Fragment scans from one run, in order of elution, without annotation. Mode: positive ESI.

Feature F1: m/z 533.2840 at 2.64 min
533.284 100
518.325 3
517.326 5
372.162 2
369.125 2
303.227 2
297.143 2
285.221 2
207.063 2
206.043 2
205.130 4
190.087 3
185.125 2
161.078 2
160.071 9
147.097 2
146.058 5
144.949 2
121.097 3
119.084 4
103.075 4
93.068 2

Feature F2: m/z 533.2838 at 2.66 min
533.280 66
530.180 11
518.319 28
517.322 100
457.130 12
411.160 15
367.108 17
339.254 14
335.087 10
286.045 11
269.109 13
207.068 14
177.113 24
177.053 10
171.106 10
147.099 42
133.083 23
121.092 12
117.091 12
107.082 18
103.073 85
89.059 60

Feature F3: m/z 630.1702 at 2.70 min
630.176 7
611.193 6
483.110 4
476.113 14
466.141 5
465.138 29
449.142 17
447.128 3
431.131 5
395.061 6
377.053 6
345.090 5
331.098 6
304.089 16
303.084 100
263.052 4
195.031 7
177.053 12
153.016 22
147.062 4
129.052 10
85.025 3

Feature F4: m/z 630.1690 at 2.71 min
630.172 8
627.350 6
611.200 9
483.119 4
478.114 4
476.113 20
466.143 5
465.137 24
450.151 4
449.143 23
431.135 8
413.118 7
377.056 6
359.046 7
345.106 4
304.089 16
303.083 100
177.052 14
174.998 4
153.016 15
129.051 6
85.028 7

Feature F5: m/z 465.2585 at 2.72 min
465.256 100
449.183 3
420.198 6
411.172 3
371.135 3
325.074 3
317.049 3
311.151 3
304.087 11
303.085 49
301.068 7
286.110 3
283.155 3
258.047 3
255.156 4
205.054 3
181.073 3
179.030 5
177.051 9
160.074 16
153.015 9
124.084 3

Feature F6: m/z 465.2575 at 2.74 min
465.257 66
459.167 6
420.235 6
405.147 7
304.087 11
303.086 100
301.074 15
279.154 6
266.094 6
178.040 7
177.052 21
170.115 7
163.035 7
160.070 15
159.119 6
153.041 7
153.015 14
152.079 7
127.037 6
122.995 6
119.091 8
85.032 6

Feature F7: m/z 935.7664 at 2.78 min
668.175 9
667.153 27
665.136 9
631.678 9
630.673 15
630.177 26
611.183 9
609.168 19
503.079 12
466.146 10
465.135 14
463.110 11
449.144 13
395.060 15
377.049 18
345.099 10
304.091 11
303.085 100
301.065 39
207.063 15
177.053 16
153.012 14

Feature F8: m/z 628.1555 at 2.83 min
626.311 19
625.310 19
465.134 25
462.707 17
431.122 16
393.039 17
359.303 20
359.273 17
341.262 37
327.112 16
306.249 22
304.084 45
303.232 19
303.085 44
302.068 17
301.067 100
295.131 19
286.042 31
269.219 19
177.049 19
163.037 22
153.124 19

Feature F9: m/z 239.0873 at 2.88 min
239.087 100
221.182 12
196.068 13
192.920 8
188.999 9
153.094 9
151.095 11
113.095 11
101.050 10

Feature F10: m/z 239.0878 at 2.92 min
239.088 100
236.951 6
228.040 10
221.176 11
220.961 9
151.094 12

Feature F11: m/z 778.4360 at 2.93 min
778.435 100
775.294 8
761.422 6
750.463 5
693.984 8
691.394 10
663.397 6
581.344 6
480.238 6
415.104 5
334.179 10
332.140 5
326.170 7
309.188 7
288.096 6
283.109 5
242.153 5
237.137 5
229.088 6
177.051 17
132.077 6
123.044 7

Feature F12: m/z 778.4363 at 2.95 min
778.435 100
775.370 4
763.309 4
761.406 7
750.439 4
690.371 4
480.225 5
455.187 3
423.232 7
369.177 3
351.215 4
334.186 5
309.186 4
306.192 4
298.157 4
254.159 4
237.136 4
212.133 5
207.066 7
182.092 3
177.053 4
171.119 4

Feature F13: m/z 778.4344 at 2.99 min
778.436 100
775.283 3
762.426 3
761.417 4
750.435 3
733.362 4
648.324 3
565.337 3
492.269 5
490.759 3
480.242 3
395.159 3
334.187 3
317.064 5
306.192 8
294.156 3
244.104 3
238.127 3
194.127 3
189.055 3
175.037 3
159.085 3

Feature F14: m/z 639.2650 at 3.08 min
629.836 12
619.272 10
615.274 10
503.272 14
479.207 12
383.163 11
337.105 11
333.091 10
323.069 11
318.094 15
311.147 34
310.092 10
293.143 13
207.060 22
206.041 12
180.111 10
177.051 19
167.103 36
149.094 100
142.075 13
121.101 49
107.085 10

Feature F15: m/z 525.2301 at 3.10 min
525.226 100
523.213 15
522.200 13
489.209 11
481.539 11
481.235 18
481.190 15
361.106 12
317.210 12
313.047 12
291.267 12
239.196 12
209.126 18
207.067 11
183.118 11
177.053 14
165.094 10
141.017 10
122.101 11
109.099 26
85.064 16
75.044 13

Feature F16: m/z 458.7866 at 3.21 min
450.286 19
405.118 15
376.173 25
370.145 17
368.165 16
231.043 20
211.170 75
209.149 26
199.127 34
195.173 23
193.155 25
191.141 68
177.112 27
177.084 16
165.007 15
164.104 15
158.996 15
149.096 16
147.041 32
133.084 100
93.070 15
85.027 15

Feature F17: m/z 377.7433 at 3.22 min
376.239 21
375.232 30
343.114 23
307.090 26
255.076 16
254.085 16
232.125 13
221.132 47
219.125 32
177.114 58
168.107 15
162.106 15
155.096 19
151.081 25
147.098 31
142.094 13
142.076 17
140.075 17
133.084 100
103.072 43
89.058 79
80.051 14

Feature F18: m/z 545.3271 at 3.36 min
545.325 100
543.318 61
543.228 17
543.143 8
542.318 9
536.738 15
507.760 7
498.475 8
474.652 11
465.153 8
431.177 14
365.260 9
351.253 8
339.989 8
291.262 10
249.106 7
235.167 10
231.107 8
215.105 17
207.066 11
201.158 11
177.126 8

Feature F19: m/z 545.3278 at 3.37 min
545.329 100
543.312 80
543.247 9
542.257 10
537.182 9
536.754 8
443.198 8
365.263 11
365.191 11
363.245 9
329.159 10
313.135 9
217.157 32
215.113 9
213.186 9
207.045 8
190.116 8
177.162 11
177.058 13
145.018 9
135.127 11
121.062 9

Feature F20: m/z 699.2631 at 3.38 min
583.239 15
537.134 15
519.208 16
482.263 14
405.127 30
405.101 23
391.111 18
391.079 19
372.087 15
369.125 17
343.053 13
323.089 13
311.149 29
285.112 22
283.161 13
254.056 14
207.064 100
177.057 24
137.053 16
127.074 14
121.100 41
120.079 13

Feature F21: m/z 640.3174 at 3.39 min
637.185 9
606.305 4
483.207 8
461.235 3
443.228 7
331.121 7
331.081 29
316.058 4
300.188 3
299.192 7
283.177 5
282.178 15
281.173 100
269.170 6
243.158 3
207.138 6
147.116 5
119.084 5
85.029 4

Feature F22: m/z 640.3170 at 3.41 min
637.300 9
637.181 11
521.218 7
483.229 6
357.128 7
332.082 10
331.081 42
317.058 8
316.054 10
299.185 19
287.035 7
283.172 9
282.176 25
281.173 100
274.115 8
273.149 6
265.080 6
254.040 16
219.099 8
207.063 37
194.076 9
173.094 7

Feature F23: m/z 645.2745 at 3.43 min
645.275 100
643.292 22
642.286 10
614.328 11
525.560 10
483.210 17
466.150 13
453.213 12
377.271 13
337.285 10
329.155 12
326.146 10
311.664 11
249.023 10
208.143 11
207.063 24
191.165 10
158.101 10
147.079 10
123.083 14
109.100 16
79.052 11

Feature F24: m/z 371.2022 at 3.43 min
371.202 100
369.153 9
369.118 12
353.270 14
351.211 11
347.137 5
325.155 7
320.091 9
307.186 6
306.131 5
289.065 9
288.081 10
285.032 6
245.078 10
227.127 8
219.019 6
207.062 4
182.057 8
159.027 8
140.070 9
91.053 9
81.068 10

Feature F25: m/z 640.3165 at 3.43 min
638.338 18
521.197 15
381.204 17
357.141 19
339.252 16
332.083 18
331.078 55
316.052 18
315.215 23
291.071 19
287.109 18
282.175 35
281.176 100
262.086 16
236.057 17
221.131 17
203.108 16
177.056 26
161.050 18
149.086 18
137.094 22
121.098 23

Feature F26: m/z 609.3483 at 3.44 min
607.273 39
464.122 16
369.155 13
345.294 17
343.281 16
327.287 100
325.271 29
309.278 48
308.260 30
307.262 98
303.083 27
291.269 29
290.255 19
289.251 62
169.121 17
165.126 19
163.146 17
155.142 12
153.128 15
137.131 18
135.113 21
123.115 39

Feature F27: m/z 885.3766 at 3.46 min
885.377 100
883.477 5
413.173 6
385.172 12
330.145 26
319.119 7
312.137 5
287.107 6
286.155 8
276.107 7
261.125 9
261.100 5
233.113 6
217.129 5
199.120 5
158.058 6
157.096 15
146.058 17
136.073 5
119.087 6
118.065 8
99.044 5

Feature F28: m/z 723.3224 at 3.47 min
721.381 17
721.261 9
720.372 9
690.190 9
567.250 32
566.251 100
557.227 11
545.289 9
535.228 10
534.220 32
395.199 10
325.125 9
308.108 8
293.090 15
288.177 9
285.118 10
268.104 9
235.096 9
207.061 67
172.036 13
163.118 10
121.100 12

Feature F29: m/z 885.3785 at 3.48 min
885.367 100
869.540 15
851.399 13
709.751 11
685.287 11
515.237 11
375.168 14
330.148 19
313.155 12
312.138 13
286.146 12
260.112 12
233.072 11
217.125 15
207.061 15
191.083 16
162.055 15
157.094 12
146.061 13
145.100 15
103.072 13
89.059 11

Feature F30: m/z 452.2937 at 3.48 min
450.148 16
446.258 19
443.787 34
421.766 13
349.213 13
303.091 12
289.088 30
288.085 100
238.129 14
230.154 13
221.155 14
221.134 13
215.150 12
203.067 58
177.110 28
175.083 11
155.106 17
133.085 29
127.035 14
121.095 14
103.076 34
93.064 11

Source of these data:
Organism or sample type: Citrus sinensis
Mass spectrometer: maXis 4G
Extract: ethanol (100%)
Material: leaf
Dataset: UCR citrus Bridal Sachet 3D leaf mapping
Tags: citrus, orange, HLB, greening, leaf
